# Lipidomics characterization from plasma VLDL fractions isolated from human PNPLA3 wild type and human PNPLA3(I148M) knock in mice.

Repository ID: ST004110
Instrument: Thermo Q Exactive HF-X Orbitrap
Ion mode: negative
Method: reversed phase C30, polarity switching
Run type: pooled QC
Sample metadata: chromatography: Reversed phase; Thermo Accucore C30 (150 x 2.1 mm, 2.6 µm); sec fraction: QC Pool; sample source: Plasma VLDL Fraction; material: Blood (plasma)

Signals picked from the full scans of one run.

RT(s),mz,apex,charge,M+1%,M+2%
326,248.777,1.0e5,-,-,-
327,236.930,1.6e5,1,26,-
327,282.943,9.2e4,-,-,-
328,225.897,2.5e5,-,-,-
328,222.878,1.1e5,-,-,-
328,217.865,1.1e5,-,-,-
328,205.839,9.7e4,-,-,-
328,249.214,1.3e5,-,-,-
329,214.919,1.1e5,-,-,-
329,212.901,1.0e5,-,-,-
333,248.730,1.8e5,-,-,-
334,248.937,1.2e5,-,-,-
335,212.922,1.0e5,-,-,-
339,249.173,9.5e4,-,-,-
339,256.955,9.2e4,-,-,-
340,248.776,1.2e5,-,-,-
340,248.941,3.0e5,-,-,-
340,212.923,9.2e4,-,-,-
340,248.937,1.3e5,-,-,-
340,249.002,2.4e5,-,-,-
340,249.010,1.3e5,-,-,-
342,214.919,1.1e5,-,-,-
343,212.923,1.0e5,-,-,-
346,248.937,1.2e5,-,-,-
346,212.923,9.2e4,-,-,-
350,346.872,1.5e5,-,-,-
350,236.930,1.3e5,-,-,-
351,248.945,2.7e5,-,-,-
352,212.965,1.0e5,-,-,-
352,248.730,1.7e5,-,-,-
352,236.930,1.6e5,-,-,-
352,205.839,1.2e5,-,-,-
352,207.837,1.1e5,-,-,-
352,241.914,9.8e4,-,-,-
352,247.983,9.2e4,-,-,-
354,468.144,1.9e5,-,-,-
356,249.010,1.4e5,-,-,-
356,248.906,2.6e5,-,-,-
358,248.777,1.0e5,-,-,-
358,734.019,2.2e5,-,-,-
359,249.173,9.8e4,-,-,-
362,248.954,3.7e5,-,-,-
365,314.079,1.4e5,-,-,-
365,795.110,1.0e5,-,-,-
365,248.937,1.4e5,-,-,-
366,822.065,3.9e5,1,48,45
366,725.123,3.3e5,-,-,-
366,756.077,2.5e5,1,39,31
366,793.112,2.4e5,-,-,-
366,738.015,2.2e5,-,-,-
366,699.124,1.8e5,-,-,-
366,236.930,1.2e5,-,-,-
366,723.147,1.2e5,-,-,-
366,767.154,1.2e5,1,75,49
366,708.073,2.2e5,-,-,-
366,538.926,1.1e5,-,-,-
366,701.123,9.7e4,-,-,-
367,239.059,1.9e5,-,-,-
367,726.124,1.6e5,-,-,-
367,297.048,9.4e4,-,-,-
367,794.111,1.3e5,-,-,-
367,868.054,1.1e5,1,82,-
367,710.079,1.8e5,1,61,27
367,727.122,1.6e5,-,-,-
368,249.006,2.8e5,-,-,-
368,700.125,1.1e5,-,-,-
368,658.159,1.4e5,-,-,-
368,767.111,1.4e5,1,56,-
368,223.028,1.2e5,-,-,-
368,812.036,3.6e5,1,57,-
368,755.079,3.4e5,-,-,-
368,709.077,2.9e5,-,-,-
368,737.017,2.2e5,-,-,-
368,735.021,2.2e5,-,-,-
369,248.954,4.1e5,-,-,-
371,249.173,1.1e5,-,-,-
371,248.777,9.1e4,-,-,-
371,248.905,4.0e5,-,-,-
372,249.041,4.0e5,-,-,-
377,249.174,9.4e4,-,-,-
377,241.914,9.7e4,-,-,-
379,249.002,2.8e5,-,-,-
379,346.872,9.3e4,-,-,-
380,248.937,1.3e5,-,-,-
383,249.214,1.9e5,-,-,-
383,248.777,1.0e5,-,-,-
387,249.010,1.6e5,-,-,-
389,249.051,3.0e5,-,-,-
390,640.810,1.1e5,-,-,-
391,688.796,1.5e5,-,-,-
391,584.913,2.5e5,-,-,-
391,540.858,1.8e5,-,-,-
391,617.883,1.2e5,-,-,-
391,664.859,3.7e5,-,-,-
391,468.144,3.1e5,1,32,-
391,620.869,3.1e5,-,-,-
391,248.729,2.0e5,-,-,-
391,249.214,1.9e5,-,-,-
391,794.952,1.6e5,-,-,-
391,514.133,1.3e5,1,49,-
391,678.873,1.1e5,-,-,-
391,701.818,1.1e5,-,-,-
391,736.774,1.0e5,-,-,-
392,572.888,2.7e5,-,-,-
392,468.942,2.4e5,-,-,-
392,491.134,1.5e5,-,-,-
392,584.841,9.4e4,-,-,-
392,586.903,2.8e5,-,-,-
392,353.164,1.7e5,-,-,-
392,586.838,1.3e5,-,-,-
392,534.931,1.2e5,-,-,-
392,390.128,9.6e4,-,-,-
392,642.807,9.2e4,-,-,-
392,372.156,1.8e5,-,-,-
392,648.845,1.1e5,-,-,-
392,621.875,1.0e5,-,-,-
393,616.882,3.9e5,-,-,-
393,634.891,3.3e5,1,31,-
393,582.920,2.5e5,1,37,-
393,614.884,1.8e5,-,-,-
393,538.926,1.7e5,-,-,-
393,656.829,1.6e5,-,-,-
393,644.912,1.2e5,-,-,-
393,646.909,1.2e5,-,-,-
393,624.859,1.1e5,-,-,-
393,700.816,2.6e5,-,-,-
393,596.936,2.2e5,1,36,108
393,588.900,1.8e5,-,-,-
393,484.955,1.8e5,-,-,-
393,594.938,1.2e5,-,-,-
393,588.835,1.0e5,-,-,-
393,651.844,9.3e4,-,-,-
393,585.916,9.2e4,-,-,-
394,668.853,3.5e5,-,-,-
394,662.861,1.5e5,-,-,-
394,550.946,1.2e5,-,-,-
394,506.872,1.1e5,-,-,-
394,684.803,1.0e5,-,-,-
394,248.954,4.1e5,-,-,-
394,658.823,9.2e4,-,-,-
394,667.857,1.5e5,-,-,-
395,275.896,1.4e5,-,-,-
395,619.879,1.3e5,-,-,-
396,249.120,9.3e4,-,-,-
397,552.943,1.2e5,-,-,-
397,624.859,1.2e5,-,-,-
398,538.861,2.1e5,-,-,-
398,482.958,1.9e5,-,-,-
398,628.900,1.9e5,1,37,-
398,665.860,1.1e5,-,-,-
398,653.840,9.9e4,-,-,-
398,225.100,9.8e4,-,-,-
398,490.859,9.0e4,-,-,-
399,702.813,2.3e5,-,-,-
400,714.832,9.7e4,-,-,-
400,397.169,3.4e5,-,-,-
400,670.850,2.1e5,-,-,-
400,669.854,1.2e5,-,-,-
400,550.880,2.2e5,-,-,-
400,574.885,2.2e5,-,-,-
400,426.172,2.1e5,1,30,-
400,536.929,1.7e5,-,-,-
400,494.160,1.5e5,-,-,-
400,580.923,1.2e5,-,-,-
400,486.952,1.1e5,-,-,-
401,518.916,3.2e5,-,-,-
401,506.897,2.7e5,1,18,-
401,470.939,2.3e5,1,27,61
401,633.896,1.6e5,-,-,-
401,636.887,1.4e5,-,-,-
401,354.302,1.2e5,-,-,-
401,682.868,1.1e5,-,-,-
401,590.898,1.0e5,-,-,-
401,716.829,9.7e4,-,-,-
401,248.941,3.2e5,-,-,-
401,654.836,3.1e5,-,-,-
401,650.843,3.1e5,-,-,-
401,570.891,2.7e5,-,-,-
401,514.922,1.3e5,-,-,-
401,688.958,9.8e4,-,-,-
401,652.840,3.4e5,-,-,-
401,608.846,1.6e5,-,-,-
401,686.800,1.5e5,1,28,-
401,504.901,3.5e5,1,20,-
401,249.002,3.2e5,-,-,-
401,600.929,1.3e5,-,-,-
401,734.777,9.9e4,-,-,-
402,622.863,2.2e5,-,-,-
402,631.899,1.2e5,-,-,-
402,610.843,9.1e4,-,-,-
402,698.820,1.9e5,-,-,-
402,680.871,1.5e5,1,28,-
403,704.810,1.6e5,-,-,-
404,248.827,9.1e4,-,-,-
405,500.907,1.5e5,-,-,-
405,262.990,9.9e4,-,-,-
405,248.831,1.0e5,-,-,-
405,492.856,1.0e5,-,-,-
406,248.938,2.2e5,-,-,-
406,346.872,2.0e5,-,-,-
406,348.870,1.2e5,-,-,-
406,311.169,9.9e4,-,-,-
407,325.896,1.1e5,-,-,-
409,584.908,1.7e5,-,-,-
409,249.172,1.2e5,-,-,-
409,458.895,1.2e5,-,-,-
409,242.177,9.0e4,-,-,-
409,325.185,1.0e5,-,-,-
411,520.912,2.5e5,-,-,-
412,248.730,2.1e5,-,-,-
413,249.172,1.1e5,-,-,-
416,274.088,1.7e5,-,-,-
416,346.872,1.5e5,-,-,-
416,348.870,1.2e5,-,-,-
416,247.880,1.2e5,-,-,-
417,248.941,3.5e5,-,-,-
419,249.010,1.7e5,-,-,-
420,248.937,1.4e5,-,-,-
421,596.394,9.3e4,-,-,-
423,248.827,9.6e4,-,-,-
424,249.172,1.2e5,-,-,-
430,236.930,1.4e5,-,-,-
430,814.602,1.0e5,-,-,-
431,248.945,3.3e5,-,-,-
431,249.006,3.5e5,-,-,-
431,743.596,1.2e5,-,-,-
431,248.932,1.0e5,-,-,-
432,602.854,9.6e4,-,-,-
432,249.050,2.9e5,-,-,-
432,248.730,2.2e5,-,-,-
432,467.313,1.2e5,-,-,-
432,249.117,9.6e4,-,-,-
433,249.214,1.9e5,-,-,-
434,249.010,1.4e5,-,-,-
434,249.002,3.7e5,-,-,-
434,303.899,1.0e5,-,-,-
435,584.909,2.3e5,-,-,-
436,384.193,9.3e4,-,-,-
437,590.898,9.5e4,-,-,-
438,606.849,2.3e5,-,-,-
440,735.583,9.8e4,-,-,-
440,747.618,2.6e5,-,-,-
440,813.599,1.7e5,-,-,-
440,248.906,3.7e5,-,-,-
441,249.172,1.0e5,-,-,-
442,818.068,4.0e5,1,69,96
442,808.040,3.8e5,1,48,83
442,257.909,3.7e5,-,-,-
442,213.919,3.6e5,-,-,-
442,886.055,3.5e5,1,65,80
442,896.085,3.4e5,1,58,58
442,867.131,1.2e5,-,-,-
442,799.142,2.2e5,1,81,-
442,842.174,2.1e5,-,-,-
442,773.144,1.5e5,-,-,-
442,536.864,2.1e5,-,-,-
442,554.874,2.0e5,-,-,-
442,568.893,1.4e5,-,-,-
442,456.898,1.0e5,-,-,-
443,774.144,1.2e5,1,68,60
443,502.903,3.2e5,-,-,-
443,830.096,3.0e5,1,44,-
443,841.174,2.3e5,-,-,-
443,784.099,1.6e5,1,66,-
443,782.092,1.5e5,-,-,-
443,248.937,1.4e5,-,-,-
443,801.141,1.2e5,1,60,-
443,942.074,9.0e4,1,58,-
443,516.919,2.9e5,-,-,-
443,387.098,1.5e5,1,38,-
443,466.945,1.2e5,-,-,-
443,297.048,1.2e5,-,-,-
443,490.859,1.1e5,-,-,-
443,522.910,1.1e5,-,-,-
443,240.059,1.0e5,-,-,-
443,719.151,1.0e5,1,67,81
444,797.167,3.9e5,1,74,28
444,556.872,1.0e5,-,-,-
444,604.852,1.9e5,-,-,-
444,341.306,1.2e5,-,-,-
444,843.173,1.2e5,1,42,-
445,733.177,3.0e5,1,37,-
445,552.877,2.7e5,-,-,-
445,248.830,1.1e5,-,-,-
445,508.894,1.0e5,-,-,-
445,224.028,9.3e4,-,-,-
445,783.097,1.8e5,-,-,-
445,249.964,9.6e4,-,-,-
446,248.827,1.0e5,-,-,-
446,249.214,1.5e5,-,-,-
450,249.121,9.0e4,-,-,-
451,248.937,1.3e5,-,-,-
452,249.173,1.1e5,-,-,-
452,248.776,1.4e5,-,-,-
453,248.906,3.2e5,-,-,-
454,249.006,3.6e5,-,-,-
454,248.945,3.2e5,-,-,-
455,861.594,9.5e4,-,-,-
457,249.010,1.4e5,-,-,-
457,248.937,1.4e5,-,-,-
458,726.646,2.5e5,-,-,-
458,248.777,1.1e5,-,-,-
459,249.174,1.3e5,-,-,-
460,839.620,1.1e5,-,-,-
460,814.602,9.8e4,-,-,-
460,242.177,9.4e4,-,-,-
462,479.321,1.5e5,-,-,-
463,248.937,1.8e5,-,-,-
464,248.776,1.2e5,-,-,-
464,249.174,1.0e5,-,-,-
467,248.937,1.4e5,-,-,-
468,248.730,2.4e5,-,-,-
468,249.214,1.7e5,-,-,-
469,249.173,9.3e4,-,-,-
469,248.937,1.4e5,-,-,-
469,245.989,9.5e4,-,-,-
470,248.949,3.0e5,-,-,-
471,257.909,3.7e5,-,-,-
471,213.919,2.9e5,-,-,-
471,325.896,9.4e4,-,-,-
472,249.172,1.0e5,-,-,-
474,249.218,9.0e4,-,-,-
475,213.919,2.7e5,-,-,-
479,249.172,1.2e5,-,-,-
479,248.826,9.4e4,-,-,-
479,248.932,1.1e5,-,-,-
481,225.091,9.3e4,-,-,-
481,249.215,2.0e5,-,-,-
481,201.859,1.9e5,-,-,-
481,248.937,1.4e5,-,-,-
482,249.002,3.5e5,-,-,-
482,248.941,3.3e5,-,-,-
482,249.009,1.5e5,-,-,-
484,248.937,1.6e5,-,-,-
485,249.014,9.9e4,-,-,-
485,248.777,1.6e5,-,-,-
486,325.896,9.5e4,-,-,-
488,213.919,3.0e5,-,-,-
488,225.091,9.2e4,-,-,-
489,346.872,9.7e4,-,-,-
491,212.915,1.3e5,-,-,-
491,248.777,1.1e5,-,-,-
492,249.220,9.4e4,-,-,-
492,248.730,2.5e5,-,-,-
492,249.214,2.1e5,-,-,-
493,249.173,1.0e5,-,-,-
493,248.906,3.9e5,-,-,-
495,242.922,1.4e5,-,-,-
495,493.337,1.0e5,-,-,-
495,249.214,1.5e5,-,-,-
496,248.954,3.6e5,-,-,-
499,248.827,9.3e4,-,-,-
499,249.010,9.6e4,-,-,-
501,631.899,9.4e4,-,-,-
501,216.853,1.2e5,-,-,-
501,256.907,1.1e5,-,-,-
503,814.602,1.1e5,-,-,-
503,584.914,1.8e5,-,-,-
503,249.174,1.0e5,-,-,-
504,519.165,1.1e5,1,46,-
504,550.945,9.7e4,-,-,-
504,249.010,1.4e5,-,-,-
504,249.014,1.2e5,-,-,-
504,275.035,1.1e5,-,-,-
504,212.915,1.1e5,-,-,-
505,580.923,9.5e4,-,-,-
505,243.906,1.1e5,-,-,-
505,275.896,1.0e5,-,-,-
506,274.896,3.9e5,-,-,-
506,249.002,3.3e5,-,-,-
506,316.969,2.1e5,-,-,-
506,225.092,9.4e4,-,-,-
506,428.188,3.0e5,-,-,-
506,496.176,2.0e5,-,-,-
506,260.035,1.2e5,-,-,-
506,346.872,9.5e4,-,-,-
508,248.937,1.8e5,-,-,-
508,257.909,3.7e5,-,-,-
508,249.006,3.4e5,-,-,-
508,248.731,2.2e5,-,-,-
508,249.213,1.7e5,-,-,-
508,371.886,1.4e5,-,-,-
509,248.830,1.0e5,-,-,-
511,248.827,9.0e4,-,-,-
513,500.907,9.3e4,-,-,-
513,249.117,9.8e4,-,-,-
513,249.964,9.9e4,-,-,-
513,249.050,3.9e5,-,-,-
514,248.945,3.0e5,-,-,-
514,916.195,1.5e5,-,-,-
515,313.079,4.1e5,1,25,17
515,224.027,2.4e5,1,17,-
515,794.170,1.1e5,-,-,-
515,249.010,1.1e5,-,-,-
515,902.116,3.9e5,-,-,-
515,426.968,3.7e5,-,-,-
515,240.059,3.1e5,1,15,-
515,894.085,2.7e5,-,-,-
515,241.056,2.6e5,-,-,-
515,904.116,2.5e5,-,-,-
